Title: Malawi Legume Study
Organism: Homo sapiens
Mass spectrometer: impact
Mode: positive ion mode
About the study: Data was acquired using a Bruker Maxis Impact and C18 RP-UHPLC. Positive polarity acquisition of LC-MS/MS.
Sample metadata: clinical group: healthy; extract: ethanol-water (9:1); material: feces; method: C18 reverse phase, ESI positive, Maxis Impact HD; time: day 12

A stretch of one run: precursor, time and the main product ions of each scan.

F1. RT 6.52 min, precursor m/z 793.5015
```text
87.047|6
88.046|7
89.061|6
115.077|5
154.950|7
162.054|6
168.079|5
238.157|6
313.262|6
341.160|5
343.226|6
347.149|5
354.309|9
374.932|7
384.168|6
433.262|6
437.219|10
445.242|6
449.203|5
461.217|8
466.233|6
480.434|8
498.181|9
498.260|14
507.333|6
536.496|10
538.105|6
607.117|7
688.237|5
708.518|6
710.082|7
720.498|6
747.496|12
789.530|14
790.621|8
793.503|100
```

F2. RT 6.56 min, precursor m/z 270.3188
```text
80.949|2
85.103|3
99.117|2
110.011|3
110.988|2
111.115|5
113.097|3
120.936|4
138.070|3
156.150|2
165.171|4
186.045|3
188.122|2
189.108|3
191.032|3
193.124|3
200.954|4
217.199|3
220.034|2
223.137|3
225.018|3
229.122|3
230.140|5
240.977|2
266.242|2
270.318|100
```

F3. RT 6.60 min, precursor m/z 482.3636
```text
83.088|10
89.062|17
104.108|100
117.091|11
124.080|10
124.938|12
133.089|21
140.073|12
149.134|8
155.013|8
159.013|8
167.041|10
183.215|8
184.074|53
204.141|10
216.054|11
266.213|9
283.176|43
295.137|9
299.018|8
299.265|8
300.279|12
308.293|13
310.319|17
322.277|10
339.287|41
341.306|38
443.260|8
443.278|10
445.262|9
465.388|34
466.270|9
466.393|17
480.313|11
480.357|41
482.366|98
```

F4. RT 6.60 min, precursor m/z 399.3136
```text
82.945|2
85.028|3
85.066|1
129.020|1
137.141|2
153.054|1
164.154|1
181.108|2
184.074|1
191.067|1
212.044|2
228.938|1
229.958|1
264.243|2
272.965|1
281.184|1
287.146|1
299.194|2
310.201|1
335.195|1
339.257|2
341.202|1
341.267|2
343.214|1
355.216|1
360.184|1
371.107|1
383.340|1
397.293|1
397.331|1
399.311|100
```

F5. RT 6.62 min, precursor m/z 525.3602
```text
85.103|7
88.031|6
104.100|10
114.137|5
117.093|9
125.003|9
133.083|8
140.065|6
155.005|7
183.216|6
184.076|46
185.074|6
193.088|5
215.150|5
243.957|5
255.056|7
273.272|5
296.957|9
305.329|6
310.878|7
331.015|9
337.115|6
341.308|56
342.313|7
342.422|7
343.319|7
373.960|5
410.323|5
411.981|5
426.178|8
442.924|6
507.279|6
522.285|5
522.360|17
523.349|20
525.356|100
```

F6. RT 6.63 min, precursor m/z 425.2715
```text
80.934|4
82.945|3
83.086|3
85.030|7
107.091|3
145.107|4
161.131|2
177.172|2
181.162|3
183.142|3
188.924|4
222.067|2
249.973|2
255.127|3
264.942|3
266.286|3
267.150|4
281.138|3
288.927|2
307.117|4
316.163|2
324.196|4
342.150|4
357.993|3
362.266|5
365.301|3
367.266|3
369.279|3
373.239|4
383.251|2
387.122|3
390.993|4
394.836|4
423.402|3
425.274|100
```

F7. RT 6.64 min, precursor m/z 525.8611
```text
81.029|16
85.103|9
88.045|9
117.092|6
133.086|10
139.031|7
147.119|6
171.077|6
173.023|14
176.142|6
179.104|6
183.213|9
184.074|19
184.987|8
185.076|6
196.038|8
214.914|6
232.832|6
235.099|8
313.200|7
339.318|10
341.310|27
342.302|7
354.129|7
354.272|7
360.165|6
366.128|6
428.143|6
504.022|8
506.379|8
507.397|6
508.300|20
510.416|9
523.377|14
524.273|8
525.858|100
```

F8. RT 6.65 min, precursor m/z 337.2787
```text
81.068|5
83.059|3
83.104|3
97.104|6
107.087|2
109.100|3
111.120|6
119.090|3
121.098|3
122.111|6
132.075|2
133.066|4
133.106|4
134.978|3
139.117|2
149.109|3
161.132|3
175.146|3
214.097|3
245.234|3
260.142|4
263.156|3
280.237|3
293.212|3
297.281|3
308.904|3
320.017|3
335.265|4
335.308|3
337.279|100
```

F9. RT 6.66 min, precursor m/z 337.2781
```text
81.072|4
83.088|8
95.051|4
95.086|6
96.087|4
101.056|4
107.078|3
109.103|3
110.105|6
112.056|4
121.105|8
123.115|8
130.079|3
135.115|4
137.139|5
138.883|4
142.125|4
147.119|3
149.134|3
177.135|4
179.066|3
179.181|4
189.162|4
193.122|4
224.104|3
249.181|3
251.194|4
263.233|6
264.251|4
279.121|5
294.011|3
319.164|3
321.801|4
335.158|4
335.337|4
337.277|100
```

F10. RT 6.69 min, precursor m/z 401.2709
```text
86.033|2
101.076|2
109.089|3
121.066|2
130.919|2
131.112|2
135.116|3
143.088|1
154.929|2
154.947|2
185.027|2
212.106|2
212.964|1
215.178|2
227.077|1
243.093|1
266.936|1
267.126|1
271.939|2
298.911|1
303.171|2
330.755|1
341.274|2
341.308|2
343.296|2
349.299|1
358.997|2
359.049|2
369.000|3
392.195|3
399.084|2
399.203|3
399.243|6
399.313|100
399.684|2
401.270|41
```

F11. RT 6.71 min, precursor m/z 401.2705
```text
85.028|4
115.963|2
129.068|2
136.044|1
144.086|2
149.064|1
172.950|2
179.107|1
186.882|2
194.934|2
204.120|2
205.162|2
234.243|3
237.168|2
239.243|1
253.195|2
268.033|2
296.111|2
308.084|1
315.161|1
316.146|2
321.953|2
323.050|2
330.928|2
337.125|2
357.005|2
361.782|3
365.971|2
366.998|2
376.247|3
377.967|2
379.250|1
387.317|3
390.294|1
399.311|100
401.271|89
```

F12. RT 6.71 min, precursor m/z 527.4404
```text
88.035|18
89.061|35
104.109|10
106.051|18
113.131|10
117.095|9
123.080|12
124.999|20
133.087|79
141.015|8
159.029|11
173.024|11
177.118|11
184.073|35
239.155|10
260.058|14
283.169|8
309.195|10
327.203|100
328.205|37
337.214|12
339.282|10
341.304|27
342.311|23
357.251|10
360.995|10
380.085|10
421.289|18
446.540|12
480.251|8
485.234|11
498.997|13
509.407|13
510.381|9
524.378|47
525.346|35
```

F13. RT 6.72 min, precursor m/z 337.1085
```text
91.056|1
93.068|2
112.118|1
119.085|2
121.100|1
127.042|1
147.121|2
165.131|1
174.053|1
179.808|1
185.035|1
189.135|1
205.103|1
207.125|1
236.004|1
238.011|1
239.170|1
263.234|1
264.208|1
277.240|1
288.152|1
296.195|1
321.277|1
335.175|1
337.108|100
```

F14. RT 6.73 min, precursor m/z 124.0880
```text
102.976|4
124.089|100
```

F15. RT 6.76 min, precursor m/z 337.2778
```text
81.073|21
82.074|9
91.055|8
95.089|17
97.116|8
123.112|16
147.117|9
151.095|13
151.151|12
161.149|10
204.178|11
222.204|12
238.126|7
242.118|6
253.180|7
263.236|17
299.239|8
317.328|10
320.217|10
334.758|9
335.226|9
337.278|100
```

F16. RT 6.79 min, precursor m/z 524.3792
```text
87.046|5
104.111|5
105.097|3
125.002|6
146.111|4
153.097|5
155.010|5
168.041|8
184.075|100
185.076|7
223.972|4
242.044|3
270.323|3
327.133|4
327.203|4
337.284|6
339.299|5
341.306|19
342.314|5
365.319|4
375.973|4
377.124|3
377.274|15
421.289|7
465.340|3
489.347|3
494.014|4
503.313|5
505.341|4
510.404|4
516.272|4
521.355|6
522.297|6
522.367|7
522.388|6
524.373|43
```

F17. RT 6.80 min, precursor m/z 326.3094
```text
81.070|10
89.059|5
95.087|6
97.102|7
107.087|6
111.115|5
123.081|6
152.159|4
163.108|5
195.178|5
195.900|4
197.079|3
202.003|6
237.027|5
247.250|6
257.165|4
264.120|7
265.260|5
269.105|5
283.263|6
291.170|7
310.236|4
310.298|6
324.282|8
326.308|100
```

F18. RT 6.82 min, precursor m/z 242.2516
```text
83.089|9
85.101|15
158.104|7
161.087|7
162.115|7
176.988|5
198.959|5
223.133|6
242.251|100
```

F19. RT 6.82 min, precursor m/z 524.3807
```text
98.985|3
104.109|3
111.022|4
113.133|3
121.104|2
125.000|9
126.006|3
131.090|4
155.007|3
156.014|3
156.100|3
168.041|4
184.074|100
185.082|3
185.111|5
186.082|4
191.843|2
193.086|3
218.992|3
232.171|2
258.114|3
273.186|5
341.312|14
354.302|3
418.748|4
421.275|3
429.299|4
471.359|3
491.351|3
504.230|3
504.370|3
506.363|3
509.416|4
522.235|3
522.363|9
524.382|45
```

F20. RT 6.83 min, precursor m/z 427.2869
```text
85.030|20
132.026|7
144.102|6
164.048|5
165.020|4
179.002|4
181.086|6
237.105|5
237.157|5
275.178|5
295.141|9
308.318|3
319.307|5
324.250|5
336.330|7
337.203|4
360.262|5
365.193|4
385.146|4
408.673|3
409.279|3
412.259|4
422.365|3
422.502|3
425.134|4
425.202|5
425.342|3
427.290|100
```

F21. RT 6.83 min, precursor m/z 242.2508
```text
85.104|11
93.069|6
135.085|13
146.101|6
167.049|7
175.041|5
181.118|6
185.108|11
188.099|8
198.943|7
201.136|11
206.120|6
210.153|9
222.128|10
225.017|8
242.249|100
```

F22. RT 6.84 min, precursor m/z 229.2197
```text
85.105|7
86.101|11
87.047|13
89.061|15
95.087|6
103.077|7
107.070|8
129.096|10
146.087|9
149.077|11
173.131|7
174.103|8
179.056|6
185.069|9
186.106|6
190.095|8
204.961|6
209.198|5
229.218|100
```

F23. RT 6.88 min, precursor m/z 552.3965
```text
99.078|37
117.090|100
174.058|44
175.130|100
175.163|52
176.141|45
184.078|30
189.148|34
215.151|52
231.092|27
231.157|25
245.170|52
295.234|25
312.220|23
316.050|24
320.127|48
335.166|41
337.098|23
345.179|38
351.251|24
368.329|46
389.258|38
407.318|44
422.214|41
456.232|23
475.142|27
484.880|32
485.343|24
543.380|46
543.872|31
545.834|24
546.436|24
549.414|27
549.517|25
552.404|48
```

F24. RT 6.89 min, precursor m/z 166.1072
```text
81.042|7
84.957|7
85.042|11
102.971|7
122.071|13
123.083|9
124.042|9
124.088|100
125.086|9
125.115|9
138.063|7
149.092|8
154.053|14
```

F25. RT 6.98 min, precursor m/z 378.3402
```text
118.095|8
124.105|9
133.084|9
135.120|11
155.108|9
165.098|8
183.117|10
184.074|7
185.986|7
195.976|7
223.105|9
233.227|6
257.111|6
296.225|18
309.196|12
311.187|22
312.947|7
313.208|6
319.151|8
329.207|13
374.285|7
376.260|6
376.313|10
378.340|100
```

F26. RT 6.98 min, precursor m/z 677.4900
```text
133.097|7
145.013|6
184.080|16
187.145|5
202.147|5
269.015|5
279.923|5
294.896|5
299.163|5
327.324|5
329.896|8
335.239|5
353.276|5
365.125|5
375.246|5
387.154|5
392.166|4
427.255|5
429.272|6
465.664|5
466.203|6
519.335|5
536.547|8
537.472|5
537.510|5
538.470|9
538.512|41
539.538|20
540.535|5
541.061|6
639.304|5
675.164|5
675.411|5
675.510|8
675.552|13
677.486|100
```

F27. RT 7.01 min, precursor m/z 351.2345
```text
90.056|8
109.098|10
123.116|9
127.099|10
130.995|8
149.008|7
151.072|6
157.063|7
169.052|9
185.096|7
191.110|12
199.010|9
201.125|12
211.131|7
239.237|9
264.276|17
293.146|11
293.216|8
296.138|7
305.268|7
314.253|7
315.201|9
326.162|6
331.168|10
331.224|12
331.299|12
335.212|7
349.287|13
351.233|100
```

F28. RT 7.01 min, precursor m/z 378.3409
```text
91.058|9
202.168|9
251.963|6
318.129|6
329.199|5
331.226|6
334.211|7
349.244|9
350.259|5
358.227|6
363.285|10
365.905|9
376.248|8
378.338|100
```

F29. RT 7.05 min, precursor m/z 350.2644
```text
75.045|8
81.071|13
83.069|5
85.101|6
95.088|17
97.104|5
109.103|9
112.031|14
125.106|6
127.151|6
131.004|8
149.011|5
151.150|4
167.018|13
223.051|18
223.139|8
231.149|18
239.241|42
240.245|9
257.255|11
287.900|7
290.185|5
304.270|7
311.107|5
313.205|8
313.230|6
313.279|46
314.292|18
331.179|5
331.218|25
331.289|13
332.289|15
333.294|5
347.789|6
348.270|6
350.260|100
```

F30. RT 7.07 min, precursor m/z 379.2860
```text
85.027|4
97.069|6
136.122|7
145.101|8
148.123|6
171.994|6
195.129|5
199.049|7
214.083|5
226.994|5
236.148|8
241.133|6
258.080|8
278.157|7
279.096|7
303.240|7
317.132|6
317.215|6
335.098|5
336.999|5
337.206|6
345.243|6
361.275|6
377.194|4
377.277|15
377.690|7
379.288|100
```

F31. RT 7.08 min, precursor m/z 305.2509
```text
95.088|5
97.064|5
107.088|6
109.101|12
117.070|7
121.101|5
123.117|6
129.073|7
133.102|10
135.119|9
137.133|7
145.101|5
149.095|7
150.103|5
151.151|13
161.095|10
161.136|12
165.162|8
167.109|5
175.115|11
175.147|12
177.169|7
178.172|6
179.108|8
181.126|7
189.131|8
193.124|7
205.202|5
207.142|8
210.159|5
221.158|6
259.205|7
269.235|10
287.242|16
288.248|6
305.253|100
```

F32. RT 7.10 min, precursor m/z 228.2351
```text
83.088|11
90.977|7
98.096|4
102.092|4
104.048|7
126.060|5
151.015|5
186.951|5
189.114|5
189.139|4
204.047|4
208.061|3
208.964|6
209.085|5
228.236|100
```

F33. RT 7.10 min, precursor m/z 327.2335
```text
77.007|7
80.025|7
97.100|5
99.986|4
137.066|8
139.093|5
143.107|7
145.077|4
153.068|6
157.082|5
168.054|8
174.118|10
180.078|4
185.083|6
191.111|6
225.117|7
235.109|5
253.111|7
263.246|7
265.281|7
285.180|6
286.314|8
293.163|5
299.677|8
309.303|4
310.320|5
315.663|9
325.165|11
325.276|15
327.236|100
```

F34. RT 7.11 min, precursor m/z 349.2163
```text
83.061|12
95.091|12
147.116|10
151.102|10
152.103|7
221.057|10
237.142|8
249.153|7
263.236|8
264.273|13
265.116|10
306.155|15
330.160|7
331.229|12
333.312|8
340.233|10
341.235|8
347.274|13
347.341|8
349.219|100
```

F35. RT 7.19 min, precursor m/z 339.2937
```text
79.056|2
81.072|2
83.087|6
93.073|2
95.087|4
101.054|2
107.083|4
123.116|2
129.128|2
133.065|2
137.138|2
141.990|2
149.135|3
165.170|2
185.054|2
187.147|2
189.015|1
209.080|2
219.108|2
224.156|2
236.103|2
243.035|2
247.247|2
249.111|2
266.261|4
277.111|2
295.137|2
303.202|2
319.713|2
321.282|2
323.170|2
337.109|100
337.166|4
337.226|2
337.289|3
339.294|36
```

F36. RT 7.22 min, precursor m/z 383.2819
```text
103.050|4
125.098|6
145.107|6
169.047|4
193.012|6
211.096|5
221.128|8
282.286|5
298.150|5
299.175|12
303.147|7
325.212|17
326.218|7
326.310|6
339.351|7
341.202|5
342.044|5
348.875|6
364.350|6
366.218|6
381.112|5
381.145|7
381.192|10
381.324|5
381.350|7
383.284|100
```

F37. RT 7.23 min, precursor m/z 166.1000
```text
83.062|4
84.046|10
121.100|5
124.063|4
124.088|93
125.085|13
148.089|11
166.102|100
```

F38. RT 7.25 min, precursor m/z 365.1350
```text
89.063|6
105.002|6
110.035|8
116.887|7
137.059|7
183.125|6
194.126|5
195.018|7
195.140|7
210.114|8
219.066|9
235.121|8
262.134|4
267.161|5
272.089|6
275.221|6
275.950|4
283.308|6
309.281|5
323.176|8
337.127|6
337.208|9
338.209|10
339.191|5
363.248|12
363.286|5
363.324|7
365.140|100
```

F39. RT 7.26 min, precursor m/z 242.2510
```text
119.086|24
156.071|18
174.100|17
192.214|33
197.003|25
224.094|29
242.253|100
```

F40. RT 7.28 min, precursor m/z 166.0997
```text
84.047|9
84.960|4
85.039|4
100.052|3
124.043|5
124.060|4
124.089|100
125.050|4
125.095|9
125.992|5
126.080|5
131.087|4
149.081|3
151.099|5
166.100|92
```
